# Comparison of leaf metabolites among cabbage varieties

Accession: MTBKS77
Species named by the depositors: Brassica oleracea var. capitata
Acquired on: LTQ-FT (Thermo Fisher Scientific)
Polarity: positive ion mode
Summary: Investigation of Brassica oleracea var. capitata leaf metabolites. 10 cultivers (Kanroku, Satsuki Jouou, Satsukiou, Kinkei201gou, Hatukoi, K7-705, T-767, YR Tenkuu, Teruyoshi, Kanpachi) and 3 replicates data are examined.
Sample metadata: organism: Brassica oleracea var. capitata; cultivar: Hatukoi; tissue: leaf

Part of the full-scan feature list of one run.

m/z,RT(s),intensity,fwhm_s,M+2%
810.339,3339,4.2e4,10,-
309.986,3339,1.4e4,10,-
609.220,3339,8.8e3,7,-
1123.649,3340,2.7e4,7,-
1217.518,3340,9.1e3,7,-
235.185,3340,8.1e3,9,-
811.901,3345,3.0e4,9,-
377.041,3345,2.6e4,29,-
307.989,3345,2.6e4,13,-
829.390,3345,1.3e4,10,-
1123.056,3345,1.0e4,7,-
1335.872,3345,9.7e3,15,-
1103.641,3345,9.2e3,9,-
380.024,3345,7.8e3,22,-
311.988,3349,3.0e4,28,-
380.032,3349,2.9e4,7,-
310.994,3349,1.8e4,13,-
265.949,3349,1.5e4,12,-
533.265,3349,1.4e4,12,-
609.328,3349,1.1e4,34,-
1280.559,3349,1.0e4,13,-
1103.619,3354,7.6e3,15,-
810.339,3357,5.8e4,9,-
235.183,3357,4.7e4,6,-
541.282,3357,4.6e4,12,-
307.989,3357,2.5e4,6,87
311.999,3357,2.5e4,9,-
497.746,3357,1.5e4,16,-
1115.023,3357,1.4e4,9,-
306.980,3357,1.2e4,21,-
541.616,3357,1.2e4,25,-
810.979,3357,1.1e4,21,-
625.266,3357,1.1e4,9,-
810.302,3357,1.0e4,19,-
312.998,3358,4.7e4,21,-
380.032,3358,4.6e4,15,-
810.957,3358,3.9e4,10,-
269.948,3358,2.4e4,41,-
609.314,3358,2.0e4,13,-
313.992,3358,2.0e4,10,-
